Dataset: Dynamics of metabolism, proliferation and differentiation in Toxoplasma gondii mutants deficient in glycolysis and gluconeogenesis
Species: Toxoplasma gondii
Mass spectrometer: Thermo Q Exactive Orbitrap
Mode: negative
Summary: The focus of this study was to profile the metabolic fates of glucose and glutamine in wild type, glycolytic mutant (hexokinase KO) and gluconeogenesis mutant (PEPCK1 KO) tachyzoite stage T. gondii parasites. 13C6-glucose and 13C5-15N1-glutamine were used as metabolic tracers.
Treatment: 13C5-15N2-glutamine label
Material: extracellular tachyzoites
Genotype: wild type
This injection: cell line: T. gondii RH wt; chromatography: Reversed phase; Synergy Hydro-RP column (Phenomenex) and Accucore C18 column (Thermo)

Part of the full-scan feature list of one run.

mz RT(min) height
127.014 2.16 5.7e4
260.873 2.16 5.4e4
299.051 2.16 5.3e4
248.960 2.16 3.7e5
186.929 2.16 2.3e5
556.972 2.16 8.0e4
458.182 2.16 7.5e4
438.967 2.16 6.6e4
133.013 2.16 6.2e4
552.900 2.16 5.7e4
104.034 2.16 5.4e4
232.915 2.17 1.1e5
288.120 2.17 8.8e4
384.936 2.17 7.8e4
323.029 2.17 6.4e4
222.906 2.17 6.1e4
159.859 2.17 5.0e4
300.902 2.17 8.3e4
280.016 2.17 7.8e4
119.016 2.17 7.7e4
482.949 2.17 7.0e4
322.893 2.17 6.5e4
558.969 2.17 6.3e4
413.994 2.17 6.1e4
230.997 2.17 5.7e4
422.000 2.17 5.4e4
681.078 2.17 4.9e4
306.083 2.18 2.5e5
509.042 2.18 9.8e4
107.024 2.18 8.3e4
161.011 2.18 7.5e4
546.943 2.18 6.9e4
307.925 2.18 6.8e4
403.965 2.18 6.4e4
272.032 2.18 7.6e4
261.992 2.18 4.1e4
499.013 2.19 1.6e5
212.112 2.19 8.2e4
623.119 2.19 7.9e4
290.874 2.19 6.6e4
548.940 2.19 6.6e4
114.055 2.19 5.9e4
185.118 2.19 4.6e4
357.142 2.19 6.1e4
289.945 2.19 6.0e4
317.099 2.19 4.9e4
196.061 2.19 4.7e4
472.969 2.20 9.2e4
338.012 2.20 6.5e4
225.061 2.21 6.3e4
318.131 2.21 5.0e4
279.096 2.21 1.0e5
113.060 2.21 5.3e4
146.982 2.21 5.2e4
161.849 2.21 4.1e4
146.996 2.22 1.2e5
310.017 2.22 8.2e4
147.029 2.22 6.1e4
477.186 2.22 5.7e4
291.037 2.22 5.5e4
130.050 2.22 5.0e4
436.970 2.22 4.8e4
259.022 2.22 4.1e4
173.056 2.22 5.9e4
216.928 2.22 4.8e4
168.948 2.23 4.5e4
546.943 2.23 4.7e4
151.039 2.23 4.0e4
279.057 2.23 3.9e4
211.002 2.23 1.8e5
118.022 2.23 8.0e4
127.014 2.23 6.1e4
268.961 2.23 6.1e4
483.981 2.23 4.4e4
254.906 2.23 4.3e4
161.993 2.23 3.8e4
231.931 2.23 3.7e4
189.020 2.24 1.3e5
208.969 2.24 8.5e4
103.039 2.24 8.5e4
258.932 2.24 7.4e4
338.012 2.24 5.5e4
236.950 2.24 4.5e4
163.039 2.24 4.3e4
315.973 2.24 3.8e4
423.031 2.24 3.8e4
240.982 2.24 1.0e5
377.100 2.24 6.4e4
174.977 2.25 1.0e5
258.110 2.25 5.8e4
409.031 2.25 4.6e4
439.073 2.25 6.2e4
158.978 2.26 2.5e5
367.975 2.26 5.7e4
228.064 2.26 5.2e4
267.977 2.26 5.0e4
161.011 2.26 4.7e4
176.974 2.26 4.7e4
255.083 2.26 4.6e4
303.070 2.26 4.5e4
194.045 2.26 4.5e4
278.990 2.26 4.4e4
290.874 2.26 4.3e4
136.917 2.26 4.3e4
120.028 2.26 2.4e5
381.114 2.26 1.7e5
119.025 2.26 1.6e5
159.065 2.26 1.3e5
361.065 2.26 1.1e5
225.061 2.26 6.0e4
296.082 2.26 5.3e4
291.037 2.26 5.0e4
191.019 2.26 4.7e4
312.885 2.26 4.7e4
344.820 2.26 4.0e4
114.989 2.26 3.7e4
288.048 2.27 1.7e5
356.035 2.27 8.0e4
219.056 2.27 6.4e4
202.970 2.27 6.4e4
130.050 2.27 5.7e4
328.059 2.27 5.7e4
425.039 2.27 4.4e4
376.904 2.27 4.3e4
148.993 2.27 4.2e4
353.160 2.27 3.9e4
550.041 2.27 3.8e4
200.973 2.27 2.0e5
240.991 2.27 5.6e4
260.929 2.27 5.1e4
140.917 2.27 4.8e4
123.036 2.27 4.8e4
206.988 2.27 4.2e4
180.988 2.28 1.5e5
194.927 2.28 5.0e4
259.022 2.28 4.5e4
472.957 2.28 3.8e4
226.966 2.28 7.2e4
268.102 2.28 6.3e4
182.045 2.28 5.7e4
344.979 2.28 4.7e4
607.079 2.28 3.5e4
259.922 2.28 3.4e4
290.929 2.28 8.8e4
143.034 2.28 8.1e4
336.118 2.28 6.4e4
417.163 2.28 6.2e4
110.898 2.28 3.8e4
360.142 2.29 1.3e5
332.147 2.29 1.0e5
293.055 2.29 8.5e4
387.153 2.29 8.5e4
480.141 2.29 5.2e4
196.959 2.29 4.6e4
328.152 2.29 4.0e4
196.061 2.29 3.6e4
314.136 2.30 2.9e5
331.134 2.30 4.9e4
150.982 2.30 4.7e4
243.062 2.30 4.3e4
477.186 2.30 5.1e4
337.975 2.30 3.9e4
136.931 2.30 3.5e4
283.069 2.31 5.8e4
140.985 2.31 4.2e4
227.103 2.31 4.0e4
292.926 2.31 9.0e4
276.018 2.31 4.9e4
351.961 2.31 3.4e4
250.854 2.31 3.4e4
330.131 2.32 2.8e5
235.072 2.32 8.1e4
236.992 2.32 6.3e4
277.946 2.32 5.6e4
501.010 2.32 4.4e4
104.034 2.32 3.8e4
136.917 2.32 3.4e4
357.947 2.32 3.9e4
170.870 2.33 9.0e4
228.064 2.33 4.6e4
372.161 2.33 4.2e4
258.003 2.33 3.7e4
150.030 2.33 1.2e5
118.930 2.33 4.4e4
164.034 2.33 3.8e4
382.139 2.33 3.7e4
172.867 2.34 6.5e4
364.163 2.34 4.3e4
307.083 2.34 3.5e4
371.157 2.34 1.7e5
338.113 2.34 1.3e5
283.871 2.34 5.5e4
340.109 2.34 5.2e4
358.126 2.35 1.2e5
315.139 2.35 4.3e4
480.141 2.35 4.0e4
272.125 2.35 6.0e4
457.029 2.35 5.1e4
131.001 2.35 4.8e4
371.073 2.35 3.4e4
242.943 2.36 1.4e5
294.001 2.36 5.2e4
130.983 2.36 5.1e4
425.009 2.36 3.7e4
316.042 2.36 3.6e4
134.864 2.36 3.9e5
402.011 2.36 5.1e4
128.877 2.36 5.0e4
281.874 2.36 4.2e4
140.985 2.36 3.9e4
309.111 2.36 3.4e4
302.136 2.36 2.9e5
136.862 2.36 1.6e5
116.034 2.36 3.6e4
155.873 2.37 3.6e4
155.034 2.37 3.6e4
215.009 2.37 1.3e5
195.033 2.37 3.5e4
163.039 2.38 3.6e4
323.029 2.38 3.9e4
125.023 2.39 5.0e4
144.066 2.39 4.6e4
167.065 2.39 4.4e4
141.018 2.39 3.5e4
131.001 2.39 4.3e4
259.022 2.39 4.1e4
212.112 2.39 3.8e4
356.009 2.39 3.7e4
219.077 2.40 2.3e5
238.089 2.40 1.2e5
115.039 2.40 1.0e5
201.113 2.40 4.5e4
170.025 2.40 3.9e4
272.022 2.41 3.9e4
136.050 2.41 6.0e4
307.083 2.41 3.5e4
101.023 2.41 3.4e4
160.975 2.42 5.0e4
277.036 2.42 3.8e4
159.978 2.42 3.7e4
174.107 2.42 3.4e4
298.871 2.43 1.3e5
127.039 2.43 1.1e5
215.009 2.43 7.3e4
277.051 2.43 3.7e4
182.896 2.44 4.2e4
127.869 2.44 3.9e4
161.849 2.45 9.1e4
225.897 2.45 1.4e5
189.870 2.46 3.7e4
153.868 2.46 3.4e4
250.092 2.46 5.4e4
410.028 2.48 3.8e4
215.868 2.48 2.9e5
147.065 2.48 1.2e5
235.076 2.48 6.5e4
109.040 2.48 6.3e4
177.844 2.48 4.5e4
203.844 2.48 3.9e4
281.874 2.48 3.5e4
483.981 2.48 3.6e4
238.089 2.49 1.0e5
213.071 2.49 3.8e4
155.070 2.49 3.5e4
209.833 2.50 1.9e5
122.893 2.50 8.5e4
305.101 2.50 3.8e4
217.865 2.51 1.9e5
193.035 2.51 5.1e4
219.862 2.51 4.1e4
279.057 2.51 1.3e5
174.828 2.51 4.7e4
567.195 2.51 3.4e4
241.083 2.52 1.0e5
367.050 2.52 6.2e4
185.092 2.52 3.5e4
130.050 2.52 3.6e4
158.846 2.53 2.6e5
157.862 2.53 1.1e5
159.859 2.53 6.9e4
287.088 2.54 1.4e5
479.182 2.54 5.2e4
282.031 2.54 3.6e4
150.982 2.54 6.0e4
340.151 2.55 9.8e4
125.872 2.55 5.4e4
187.873 2.55 5.3e4
343.162 2.55 3.4e4
116.034 2.56 4.1e4
238.089 2.57 7.6e4
364.149 2.57 5.1e4
265.083 2.57 2.3e5
431.179 2.57 6.1e4
327.113 2.57 3.5e4
294.891 2.58 1.5e5
371.075 2.58 5.0e4
361.047 2.58 4.8e4
305.101 2.58 3.5e4
165.843 2.58 3.4e4
163.846 2.58 9.4e4
314.047 2.58 3.7e4
303.088 2.59 2.1e5
339.064 2.59 7.5e4
213.088 2.59 6.2e4
519.205 2.59 5.3e4
174.828 2.59 3.8e4
280.102 2.60 1.7e5
309.053 2.60 8.3e4
211.075 2.60 4.0e4
236.992 2.61 3.4e4
258.819 2.61 8.7e4
181.837 2.62 5.4e4
101.023 2.62 3.6e4
318.149 2.63 5.5e4
197.902 2.63 5.7e4
344.146 2.64 3.4e5
154.918 2.65 1.4e5
213.071 2.65 3.4e4
219.845 2.66 1.8e5
131.034 2.66 9.8e4
253.827 2.66 8.2e4
355.163 2.66 3.6e4
221.842 2.67 1.1e5
256.822 2.67 9.0e4
238.089 2.67 7.2e4
179.840 2.67 6.3e4
243.081 2.67 3.8e4
267.848 2.67 5.6e4
258.916 2.67 5.3e4
357.089 2.68 3.9e5
372.141 2.68 1.2e5
215.009 2.68 8.3e4
261.813 2.69 5.8e4
259.816 2.69 3.9e5
122.035 2.69 1.4e5
480.168 2.69 4.6e4
227.894 2.70 4.6e4
163.839 2.73 1.0e5
365.136 2.73 6.4e4
457.187 2.73 7.6e4
284.125 2.73 7.3e4
458.186 2.74 3.4e5
342.131 2.76 9.3e4
155.034 2.77 3.8e4
423.030 2.78 7.1e4
346.108 2.78 5.4e4
166.832 2.79 1.3e5
181.097 2.79 4.5e4
319.117 2.80 7.2e4
283.047 2.81 7.1e4
277.086 2.81 1.4e5
293.076 2.81 1.3e5
308.995 2.81 1.0e5
415.184 2.81 7.2e4
717.153 2.81 6.5e4
686.142 2.81 4.3e4
326.911 2.81 2.1e5
316.151 2.81 1.6e5
354.090 2.81 1.2e5
358.162 2.81 1.0e5
288.937 2.81 7.9e4
257.114 2.81 7.9e4
328.907 2.81 6.9e4
187.941 2.81 4.5e4
386.114 2.81 4.3e4
378.134 2.81 3.6e4
289.945 2.82 9.0e4
402.995 2.82 7.3e4
334.108 2.82 6.9e4
445.120 2.82 4.7e4
308.162 2.82 4.3e4
315.139 2.82 4.0e4
232.059 2.82 1.2e5
235.072 2.82 8.3e4
291.942 2.82 7.0e4
294.030 2.82 6.6e4
152.977 2.82 6.1e4
356.087 2.82 5.0e4
277.144 2.82 4.0e4
306.078 2.82 3.5e4
445.194 2.83 4.3e4
298.965 2.83 3.5e4
132.867 2.83 3.1e5
299.973 2.83 1.0e5
343.976 2.83 8.8e4
215.103 2.83 8.0e4
338.113 2.83 5.1e4
300.157 2.83 5.0e4
377.990 2.83 4.8e4
382.139 2.83 4.7e4
306.992 2.83 3.8e4
425.205 2.83 3.7e4
310.002 2.84 2.7e5
324.913 2.84 2.2e5
220.107 2.84 1.0e5
281.092 2.84 9.1e4
352.128 2.84 6.6e4
429.076 2.84 3.9e4
966.001 2.84 3.5e4
281.099 2.84 3.8e4
